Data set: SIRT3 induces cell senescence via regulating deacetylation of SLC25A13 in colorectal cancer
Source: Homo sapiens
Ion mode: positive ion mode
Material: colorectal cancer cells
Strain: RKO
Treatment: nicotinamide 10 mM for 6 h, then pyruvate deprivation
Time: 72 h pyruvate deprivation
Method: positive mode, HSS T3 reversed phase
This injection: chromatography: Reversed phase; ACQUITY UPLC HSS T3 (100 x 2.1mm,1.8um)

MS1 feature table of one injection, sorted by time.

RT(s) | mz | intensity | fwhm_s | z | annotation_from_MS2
79 | 203.0517 | 4.2e7 | 7 | 1 |
79 | 102.0550 | 1.7e7 | 4 | 1 |
79 | 243.1822 | 1.3e7 | 3 | - |
79 | 283.9868 | 7.6e6 | 4 | - |
79 | 145.0489 | 5.7e6 | 3 | - | C6H9O4+
80 | 98.9843 | 9.4e7 | 2 | - |
80 | 148.0598 | 4.8e7 | 3 | 1 | glutamic acid, C5H9NO4 [M+H]+
80 | 170.0416 | 2.0e7 | 3 | - | C5H9NO4 [M+Na]+
80 | 130.0494 | 1.5e7 | 6 | - |
80 | 192.0235 | 1.2e7 | 3 | 1 |
81 | 118.0860 | 3.9e7 | 3 | 1 |
81 | 262.9056 | 1.1e7 | 6 | - |
81 | 175.0569 | 8.1e6 | 3 | - |
82 | 162.1118 | 1.0e8 | 4 | 1 | C7H16NO3+
82 | 166.0525 | 1.2e7 | 3 | - | Methionine sulfoxide, C5H11NO3S [M+H]+
82 | 120.9658 | 7.0e6 | 8 | - |
82 | 188.0344 | 6.2e6 | 3 | - |
83 | 137.0704 | 2.7e8 | 3 | 1 |
83 | 84.0811 | 2.7e7 | 8 | 1 |
83 | 89.0599 | 1.4e7 | 9 | - |
84 | 173.0414 | 2.4e7 | 4 | 1 |
84 | 114.0660 | 8.1e6 | 3 | 1 |
85 | 132.0758 | 1.2e8 | 3 | - |
85 | 115.0364 | 4.5e7 | 3 | 1 |
85 | 265.1105 | 3.2e7 | 5 | 1 | C12H17N4OS+
85 | 122.0709 | 7.5e6 | 5 | - |
85 | 116.0704 | 5.2e8 | 3 | - |
85 | 129.0655 | 7.0e7 | 3 | 1 | C5H9N2O2+
85 | 244.0780 | 2.9e7 | 5 | 1 | C8H15NNaO6+
85 | 178.0702 | 2.2e7 | 3 | - | C6H12NO5+
85 | 90.0552 | 1.9e7 | 5 | - |
85 | 133.0733 | 1.7e7 | 3 | - |
85 | 332.0934 | 1.4e7 | 3 | - | N-acetylneuraminate, C11H19NO9 [M+Na]+
85 | 204.0857 | 1.1e7 | 5 | 1 | C8H14NO5+
85 | 310.1116 | 7.3e6 | 3 | - | C11H20NO9+
85 | 144.0649 | 6.3e6 | 3 | - |
85 | 83.0606 | 6.3e6 | 3 | - |
86 | 263.1449 | 4.6e7 | 3 | - | C8H19N6O4+
86 | 630.0675 | 2.5e7 | 3 | 1 |
86 | 652.0494 | 2.1e7 | 3 | 1 |
86 | 167.1172 | 1.6e7 | 3 | - |
86 | 138.0520 | 1.5e7 | 4 | 1 |
86 | 136.0476 | 1.4e7 | 3 | - |
86 | 674.0311 | 9.7e6 | 3 | 1 |
86 | 132.0815 | 8.7e6 | 3 | - |
86 | 224.1271 | 6.8e6 | 4 | 1 |
86 | 134.0805 | 6.3e6 | 3 | - |
86 | 176.0399 | 5.9e6 | 3 | - |
87 | 204.1222 | 3.9e7 | 3 | 1 | C9H18NO4+
89 | 82.9452 | 1.0e7 | 13 | - |
89 | 254.8225 | 7.0e6 | 11 | - |
89 | 138.9059 | 6.4e6 | 13 | - |
90 | 79.0216 | 2.7e7 | 11 | - |
90 | 256.8195 | 8.9e6 | 9 | - |
90 | 118.0861 | 1.4e8 | 4 | 1 |
90 | 140.0676 | 7.7e6 | 4 | - |
90 | 162.0494 | 7.1e6 | 3 | - |
91 | 307.0818 | 4.2e7 | 6 | 2 |
91 | 613.1563 | 1.1e7 | 6 | 1 |
91 | 258.1089 | 1.0e7 | 22 | 1 | C8H21NO6P+
91 | 184.0726 | 9.8e6 | 16 | 1 | Phosphocholine, C5H15NO4P [M]+
91 | 635.1381 | 9.4e6 | 5 | 1 |
91 | 657.1199 | 5.8e6 | 5 | 1 |
93 | 164.9293 | 2.0e7 | 4 | - |
93 | 175.1182 | 6.9e6 | 10 | 1 | Arginine, C6H14N4O2 [M+H]+
94 | 203.0517 | 5.9e6 | 18 | 1 |
97 | 145.0489 | 7.0e6 | 18 | - | C6H9O4+
100 | 98.9842 | 5.2e7 | 5 | - |
102 | 262.9056 | 5.4e6 | 16 | - |
104 | 98.9842 | 5.6e7 | 3 | - |
109 | 116.0704 | 1.7e7 | 12 | - | C5H9NO2 [M+H]+
111 | 113.0344 | 4.4e7 | 7 | - | C4H5N2O2+
111 | 84.0811 | 2.4e7 | 4 | - |
111 | 115.1116 | 8.6e6 | 21 | - |
114 | 84.0810 | 2.6e7 | 6 | - |
115 | 152.0560 | 3.4e7 | 11 | 1 | C5H6N5O+
116 | 118.0860 | 1.6e8 | 6 | 1 |
116 | 148.0420 | 1.8e7 | 4 | - | C5H10NO2S+
118 | 84.0810 | 2.2e7 | 22 | - |
119 | 145.0489 | 9.6e6 | 26 | - | C6H9O4+
119 | 84.0447 | 7.0e6 | 9 | - |
121 | 115.1116 | 8.8e6 | 11 | - |
123 | 166.0525 | 1.7e7 | 12 | - | Methionine sulfoxide, C5H11NO3S [M+H]+
123 | 150.0768 | 8.7e6 | 5 | 1 |
123 | 136.0612 | 5.5e6 | 4 | - |
124 | 89.0599 | 1.6e7 | 25 | - |
124 | 75.0444 | 8.5e6 | 32 | - |
125 | 150.0577 | 1.4e8 | 10 | - | Methionine, C5H11NO2S [M+H]+
125 | 133.0313 | 3.5e7 | 10 | - | C5H9O2S+
126 | 99.0805 | 1.0e7 | 39 | - |
126 | 145.0489 | 9.3e6 | 4 | - | C6H9O4+
126 | 102.0550 | 5.7e6 | 13 | - |
127 | 136.0612 | 2.3e7 | 4 | 1 |
129 | 174.0378 | 2.4e7 | 10 | - |
130 | 113.0344 | 8.5e7 | 10 | - | C4H5N2O2+
131 | 150.0577 | 2.5e8 | 5 | - | Methionine, C5H11NO2S [M+H]+
131 | 133.0313 | 5.8e7 | 5 | - | C5H9O2S+
131 | 153.0530 | 9.7e6 | 5 | 1 |
131 | 102.0549 | 6.5e6 | 4 | - |
132 | 152.0560 | 5.4e8 | 8 | 1 | C5H6N5O+
132 | 303.1045 | 3.3e7 | 7 | 1 |
132 | 174.0379 | 2.7e7 | 6 | 1 |
132 | 325.0863 | 2.1e7 | 13 | 1 |
132 | 627.1835 | 1.6e7 | 7 | 1 |
132 | 301.1062 | 8.1e6 | 11 | 1 |
133 | 112.0504 | 5.8e6 | 4 | - |
136 | 150.0577 | 3.5e8 | 6 | 1 | Methionine, C5H11NO2S [M+H]+
136 | 133.0313 | 8.5e7 | 6 | 1 | C5H9O2S+
136 | 204.1222 | 2.7e7 | 7 | 1 | Acetylcarnitine, C9H18NO4 [M]+
136 | 151.0610 | 1.9e7 | 12 | - |
136 | 104.0528 | 1.6e7 | 7 | 1 | C4H10NS+
136 | 89.0599 | 1.4e7 | 7 | - |
136 | 99.0805 | 8.8e6 | 9 | - |
136 | 172.0395 | 7.4e6 | 17 | - |
136 | 102.0550 | 6.9e6 | 5 | 1 |
136 | 98.9844 | 6.4e6 | 3 | - |
137 | 113.0344 | 1.4e8 | 9 | 1 | C4H5N2O2+
137 | 148.0420 | 1.6e7 | 25 | - | C5H10NO2S+
140 | 325.0415 | 6.2e6 | 9 | 1 |
144 | 130.0494 | 4.9e7 | 12 | 1 |
144 | 84.0447 | 1.2e7 | 21 | 1 |
144 | 99.0805 | 9.6e6 | 12 | - |
144 | 245.0756 | 8.6e6 | 8 | 1 | Pseudouridine, C9H12N2O6 [M+H]+
144 | 267.0574 | 6.4e6 | 10 | 1 |
144 | 152.0312 | 5.7e6 | 10 | 1 |
146 | 127.0386 | 1.2e7 | 91 | - | C6H7O3+
146 | 145.0489 | 9.3e6 | 17 | - | C6H9O4+
146 | 168.0648 | 6.4e6 | 8 | 1 |
147 | 115.1116 | 9.3e6 | 12 | - |
151 | 84.0811 | 2.7e7 | 4 | 1 |
152 | 308.0895 | 1.4e7 | 8 | 1 |
153 | 84.0447 | 8.6e6 | 8 | - |
154 | 84.0810 | 3.0e7 | 12 | 1 |
154 | 115.1115 | 8.9e6 | 7 | - |
155 | 159.0270 | 9.7e6 | 5 | - |
155 | 145.0489 | 8.7e6 | 6 | - | C6H9O4+
156 | 118.0860 | 6.2e6 | 15 | - |
157 | 123.0550 | 4.5e8 | 8 | 1 | C6H6N2O [M+H]+
157 | 124.0583 | 2.9e7 | 8 | 1 |
157 | 259.0925 | 5.5e6 | 9 | 1 |
161 | 99.0805 | 8.9e6 | 8 | - |
162 | 159.0270 | 1.7e7 | 11 | - |
162 | 89.0599 | 1.4e7 | 6 | - |
162 | 84.0447 | 7.5e6 | 4 | - |
163 | 348.0685 | 1.2e7 | 12 | 1 |
167 | 145.0489 | 8.8e6 | 19 | - | C6H9O4+
168 | 130.0494 | 2.1e7 | 18 | - |
168 | 84.0446 | 8.8e6 | 6 | - |
169 | 89.0599 | 1.6e7 | 11 | - |
169 | 115.1115 | 1.0e7 | 12 | 1 |
169 | 99.0805 | 9.6e6 | 7 | - |
169 | 75.0444 | 7.5e6 | 13 | - |
170 | 84.0810 | 3.2e7 | 11 | 1 |
173 | 84.0446 | 8.5e6 | 5 | - |
173 | 81.0702 | 5.4e6 | 12 | - |
175 | 130.0494 | 2.4e7 | 7 | - |
176 | 137.0452 | 6.2e8 | 18 | - |
177 | 75.0444 | 7.0e6 | 4 | - |
179 | 75.0444 | 9.2e6 | 7 | - |
180 | 113.0344 | 8.0e6 | 10 | - | Uracil, C4H4N2O2 [M+H]+
181 | 137.0452 | 8.7e8 | 5 | - |
181 | 130.0494 | 3.5e7 | 6 | - |
182 | 159.0270 | 2.1e7 | 15 | 1 |
182 | 295.0647 | 2.0e7 | 30 | 1 |
183 | 84.0447 | 1.0e7 | 25 | - |
184 | 137.0452 | 1.1e9 | 5 | 1 |
184 | 273.0828 | 4.8e7 | 13 | 1 |
184 | 138.0423 | 1.5e7 | 13 | 1 |
187 | 99.0805 | 1.0e7 | 18 | - |
188 | 170.0804 | 9.7e6 | 20 | - | C8H11NO3 [M+H]+
190 | 127.0386 | 1.0e7 | 29 | - | C6H7O3+
190 | 145.0489 | 9.7e6 | 19 | - | C6H9O4+
192 | 99.0805 | 9.7e6 | 10 | - |
193 | 115.1115 | 1.1e7 | 26 | - |
193 | 81.0702 | 5.4e6 | 8 | - |
194 | 84.0810 | 2.9e7 | 4 | 1 |
194 | 170.0804 | 1.7e7 | 6 | 1 | C8H11NO3 [M+H]+
194 | 89.0599 | 1.6e7 | 11 | - |
196 | 86.0967 | 4.2e7 | 3 | 1 |
196 | 364.0633 | 6.2e6 | 15 | 1 |
199 | 115.1115 | 1.0e7 | 7 | - |
200 | 137.0452 | 8.1e7 | 4 | - |
200 | 84.0447 | 6.7e6 | 4 | - |
202 | 86.0966 | 9.8e7 | 5 | 1 |
203 | 99.0805 | 1.0e7 | 8 | - |
204 | 115.1115 | 1.0e7 | 6 | - |
208 | 268.1390 | 1.3e7 | 22 | 1 | C11H18N5O3+
208 | 130.0495 | 8.5e6 | 27 | - |
209 | 86.0967 | 1.4e8 | 11 | 1 |
209 | 84.0811 | 3.0e7 | 11 | - |
210 | 608.0857 | 1.7e7 | 53 | 1 |
210 | 87.1000 | 8.6e6 | 20 | - |
214 | 115.1116 | 9.9e6 | 7 | - |
214 | 75.0444 | 9.3e6 | 33 | - |
215 | 127.0386 | 1.0e7 | 17 | - | C6H7O3+
216 | 99.0805 | 9.9e6 | 15 | - |
217 | 89.0599 | 1.8e7 | 15 | - |
217 | 113.0344 | 1.6e7 | 34 | - | Uracil, C4H4N2O2 [M+H]+
217 | 204.0857 | 6.0e6 | 61 | 1 | C8H14NO5+
218 | 115.1116 | 1.0e7 | 5 | - |
218 | 166.0716 | 7.1e6 | 13 | - |
220 | 136.0751 | 9.2e6 | 4 | - |
220 | 84.0447 | 5.8e6 | 11 | - |
221 | 166.0716 | 1.2e7 | 4 | 1 |
221 | 282.1183 | 5.7e6 | 14 | - | C11H16N5O4+
223 | 115.1115 | 9.7e6 | 4 | - |
224 | 165.0539 | 8.3e6 | 23 | - |
224 | 739.1795 | 5.4e6 | 22 | 1 |
225 | 132.1014 | 6.6e8 | 24 | 1 | C6H14NO2+
225 | 86.0967 | 1.3e8 | 14 | 1 |
225 | 87.1000 | 7.5e6 | 10 | - |
226 | 127.0386 | 9.0e6 | 5 | - | C6H7O3+
226 | 113.0344 | 1.6e7 | 6 | - |
227 | 84.0811 | 3.1e7 | 22 | - |
227 | 89.0599 | 1.8e7 | 13 | - |
227 | 75.0444 | 9.7e6 | 20 | - |
228 | 86.0967 | 8.9e7 | 4 | - |
228 | 99.0805 | 9.7e6 | 9 | - |
230 | 127.0386 | 9.6e6 | 5 | - | C6H7O3+
232 | 136.0751 | 2.2e7 | 12 | - | C8H10NO+
232 | 113.0344 | 1.9e7 | 5 | - |
232 | 145.0489 | 8.1e6 | 6 | - | C6H9O4+
234 | 307.0817 | 2.0e7 | 26 | 2 |
234 | 182.0804 | 1.2e8 | 10 | 1 | Tyrosine, C9H11NO3 [M+H]+
234 | 136.0751 | 2.8e7 | 4 | 1 | C8H10NO+
234 | 165.0539 | 2.2e7 | 9 | 1 |
234 | 123.0437 | 1.1e7 | 9 | 1 |
234 | 119.0489 | 5.8e6 | 9 | 1 |
236 | 127.0386 | 1.0e7 | 5 | - | C6H7O3+
236 | 145.0489 | 8.8e6 | 9 | - | C6H9O4+
236 | 130.0494 | 7.4e6 | 66 | - |
237 | 113.0344 | 2.1e7 | 5 | - |
237 | 123.0550 | 8.3e6 | 26 | - |
240 | 89.0599 | 1.8e7 | 15 | - |
241 | 84.0810 | 3.4e7 | 5 | - |
241 | 113.0344 | 2.5e7 | 4 | - |
241 | 99.0805 | 1.0e7 | 9 | - |
243 | 145.0489 | 8.6e6 | 14 | - | C6H9O4+
244 | 113.0344 | 2.6e7 | 4 | - |
247 | 127.0386 | 1.0e7 | 10 | - | C6H7O3+
254 | 127.0386 | 9.9e6 | 11 | - | C6H7O3+
254 | 86.0603 | 9.5e6 | 23 | - |
255 | 113.0344 | 4.0e7 | 13 | - | C4H5N2O2+
256 | 84.0810 | 3.3e7 | 16 | - |
256 | 89.0599 | 1.8e7 | 16 | - |
257 | 141.9580 | 8.5e6 | 4 | - |
257 | 159.9685 | 6.4e6 | 4 | - |
257 | 113.9635 | 5.4e6 | 4 | - |
257 | 90.9479 | 6.1e6 | 4 | - |
258 | 145.0489 | 8.2e6 | 4 | - | C6H9O4+
266 | 84.0811 | 3.5e7 | 4 | - |
266 | 89.0599 | 1.9e7 | 7 | - |
268 | 245.0756 | 2.5e7 | 17 | 1 |
270 | 113.0344 | 7.5e7 | 12 | 1 | C4H5N2O2+
270 | 267.0574 | 1.6e7 | 14 | 1 |
272 | 145.0489 | 8.7e6 | 19 | - | C6H9O4+
279 | 84.0811 | 4.0e7 | 5 | - |
280 | 115.1115 | 1.1e7 | 59 | - |
282 | 166.0716 | 6.8e6 | 6 | - | C6H8N5O+
283 | 84.0811 | 3.3e7 | 6 | - |
285 | 89.0599 | 1.8e7 | 11 | - |
289 | 123.0550 | 8.0e6 | 17 | - |
290 | 127.0386 | 1.1e7 | 43 | - | C6H7O3+
290 | 145.0489 | 9.1e6 | 7 | - | C6H9O4+
290 | 84.0447 | 6.9e6 | 86 | - |
291 | 166.0716 | 1.6e7 | 9 | - | C6H8N5O+
293 | 99.0805 | 1.1e7 | 53 | - |
294 | 166.0716 | 1.9e7 | 5 | 1 | C6H8N5O+
294 | 101.0961 | 5.4e6 | 146 | - |
295 | 84.0811 | 3.4e7 | 5 | - |
297 | 99.0805 | 1.1e7 | 7 | - |
297 | 123.0550 | 6.7e6 | 4 | - |
298 | 84.0810 | 4.0e7 | 10 | - |
299 | 115.1115 | 1.1e7 | 10 | - |
300 | 145.0489 | 8.9e6 | 7 | - | C6H9O4+
302 | 89.0598 | 1.3e7 | 6 | - |
305 | 89.0599 | 1.9e7 | 7 | - |
306 | 115.1115 | 1.1e7 | 6 | - |
306 | 99.0805 | 1.1e7 | 6 | - |
312 | 123.0550 | 6.8e6 | 8 | - |
313 | 99.0805 | 1.2e7 | 8 | - |
314 | 84.0810 | 4.2e7 | 9 | - |
314 | 89.0599 | 2.0e7 | 7 | - |
314 | 115.1115 | 1.2e7 | 8 | - |
314 | 81.0702 | 6.0e6 | 134 | - |
315 | 127.0498 | 5.9e6 | 13 | - |
319 | 115.1116 | 1.1e7 | 5 | - |
320 | 84.0811 | 4.0e7 | 14 | - |
320 | 99.0805 | 1.1e7 | 6 | - |
321 | 127.0498 | 8.0e6 | 6 | 1 |
322 | 127.0386 | 9.8e6 | 22 | - | C6H7O3+
322 | 84.0447 | 6.2e6 | 28 | - |
323 | 145.0489 | 7.7e6 | 9 | - | C6H9O4+
323 | 123.0550 | 7.1e6 | 22 | - |
326 | 89.0599 | 1.8e7 | 11 | - |
326 | 115.1116 | 1.1e7 | 9 | - |
327 | 218.1377 | 6.9e6 | 16 | 1 |
333 | 89.0599 | 2.0e7 | 4 | - |
334 | 115.1115 | 1.1e7 | 9 | - |
335 | 84.0810 | 4.3e7 | 21 | - |
335 | 89.0600 | 2.0e7 | 4 | - |
335 | 99.0805 | 1.2e7 | 19 | - |
337 | 127.0386 | 9.0e6 | 12 | - | C6H7O3+
338 | 84.0446 | 6.0e6 | 13 | - |
341 | 130.0494 | 6.1e6 | 4 | - |
342 | 89.0598 | 1.6e7 | 7 | - |
345 | 89.0599 | 1.8e7 | 12 | - |
349 | 115.1115 | 1.1e7 | 13 | - |
349 | 145.0489 | 7.3e6 | 14 | - | C6H9O4+
349 | 130.0494 | 7.2e6 | 15 | - |
349 | 123.0550 | 6.8e6 | 143 | - | C6H7N2O+
350 | 99.0805 | 1.2e7 | 30 | - |
354 | 84.0446 | 6.0e6 | 4 | - |
355 | 84.0811 | 3.6e7 | 5 | - |
359 | 89.0599 | 1.9e7 | 6 | - |
359 | 115.1116 | 1.1e7 | 12 | - |
360 | 152.0560 | 6.3e6 | 4 | - |
361 | 307.0818 | 3.4e8 | 14 | 2 |
361 | 613.1564 | 4.9e7 | 12 | 1 |
361 | 308.0799 | 2.6e7 | 14 | 2 |
363 | 127.0386 | 9.4e6 | 32 | - | C6H7O3+
363 | 130.0494 | 8.0e6 | 25 | - |
364 | 152.0560 | 6.7e6 | 6 | - |
372 | 99.0805 | 1.2e7 | 5 | - |
380 | 127.0386 | 8.9e6 | 14 | - | C6H7O3+
380 | 145.0489 | 7.6e6 | 19 | - | C6H9O4+
380 | 90.9478 | 5.9e6 | 17 | - |
380 | 113.0344 | 5.8e6 | 33 | - |
381 | 84.0810 | 4.6e7 | 19 | - |
381 | 141.9580 | 3.2e7 | 4 | 1 |
381 | 159.9685 | 2.1e7 | 4 | 1 |
381 | 182.9844 | 1.9e7 | 4 | 1 |
381 | 113.9635 | 1.8e7 | 4 | - |
381 | 99.0805 | 1.2e7 | 12 | - |
381 | 115.1115 | 1.1e7 | 13 | - |
381 | 118.9423 | 6.0e6 | 4 | - |
381 | 136.9526 | 5.4e6 | 5 | - |
384 | 152.0560 | 6.7e6 | 6 | - |
386 | 145.0489 | 7.1e6 | 4 | - | C6H9O4+
388 | 84.0810 | 4.6e7 | 15 | - |
390 | 130.0494 | 7.6e6 | 55 | - |
394 | 99.0805 | 1.2e7 | 15 | - |
396 | 127.0386 | 9.8e6 | 100 | - | C6H7O3+
396 | 145.0489 | 8.5e6 | 22 | - | C6H9O4+
396 | 84.0447 | 6.3e6 | 19 | - |
396 | 113.0344 | 6.3e6 | 40 | - |
397 | 89.0600 | 2.0e7 | 4 | - |
401 | 115.1115 | 1.2e7 | 15 | - |
404 | 152.0560 | 2.0e7 | 15 | - | C5H6N5O+
404 | 284.0975 | 7.3e6 | 16 | 1 | C10H14N5O5+
406 | 89.0599 | 2.2e7 | 4 | - |
412 | 89.0599 | 2.2e7 | 7 | - |
422 | 89.0599 | 2.2e7 | 5 | - |
422 | 99.0805 | 1.3e7 | 22 | - |
422 | 115.1115 | 1.2e7 | 25 | - |
423 | 84.0810 | 5.2e7 | 26 | 1 |
430 | 89.0599 | 2.3e7 | 10 | - |
441 | 130.0494 | 7.3e6 | 6 | - |
445 | 99.0805 | 1.3e7 | 32 | - |
448 | 89.0599 | 2.4e7 | 10 | 1 |
448 | 75.0444 | 1.3e7 | 130 | 1 |
449 | 101.0961 | 6.1e6 | 135 | - |
455 | 81.0702 | 6.6e6 | 115 | 1 |
456 | 89.0599 | 2.3e7 | 11 | - |
456 | 75.0444 | 1.3e7 | 11 | - |
458 | 141.9580 | 1.6e7 | 4 | 1 |
458 | 159.9684 | 9.7e6 | 4 | - |
458 | 113.9635 | 9.2e6 | 4 | - |
458 | 182.9843 | 9.1e6 | 4 | - |
460 | 130.0494 | 6.8e6 | 19 | - |
461 | 115.1115 | 1.3e7 | 54 | 1 |
467 | 89.0599 | 2.3e7 | 11 | - |
467 | 75.0444 | 1.3e7 | 15 | - |
478 | 130.0494 | 9.4e6 | 138 | - |
478 | 141.9580 | 1.3e7 | 3 | - |
478 | 182.9843 | 7.8e6 | 3 | - |
478 | 113.9635 | 7.7e6 | 3 | - |
478 | 159.9685 | 7.5e6 | 3 | - |
479 | 136.0612 | 1.0e7 | 3 | 1 |
480 | 137.0452 | 4.5e8 | 3 | 1 |
480 | 284.0975 | 4.5e8 | 3 | 1 |
480 | 152.0560 | 2.9e8 | 3 | 1 | C5H6N5O+
480 | 269.0867 | 1.5e8 | 3 | 1 | C10H12N4O5 [M+H]+
480 | 268.1027 | 4.6e7 | 3 | 1 |
480 | 537.1664 | 4.3e7 | 3 | 1 | C20H25N8O10+
480 | 552.1771 | 4.1e7 | 3 | 1 |
480 | 224.1271 | 4.1e7 | 3 | 1 |
480 | 252.1079 | 2.6e7 | 3 | 1 |
480 | 194.1167 | 2.2e7 | 3 | 1 |
480 | 180.0872 | 1.6e7 | 3 | 1 | C7H10N5O+
480 | 310.1745 | 1.4e7 | 5 | 1 |
480 | 567.1877 | 1.2e7 | 3 | 1 | C20H27N10O10+
480 | 246.5633 | 8.3e6 | 3 | 2 |
480 | 294.5974 | 7.4e6 | 4 | 2 |
480 | 153.0400 | 7.3e6 | 4 | - |
480 | 485.2332 | 7.2e6 | 3 | 1 | C20H33N6O8+
480 | 164.0924 | 6.1e6 | 3 | - |
480 | 270.1435 | 6.0e6 | 4 | 1 |
480 | 285.0944 | 5.7e6 | 3 | - |
481 | 84.0810 | 5.3e7 | 22 | - |
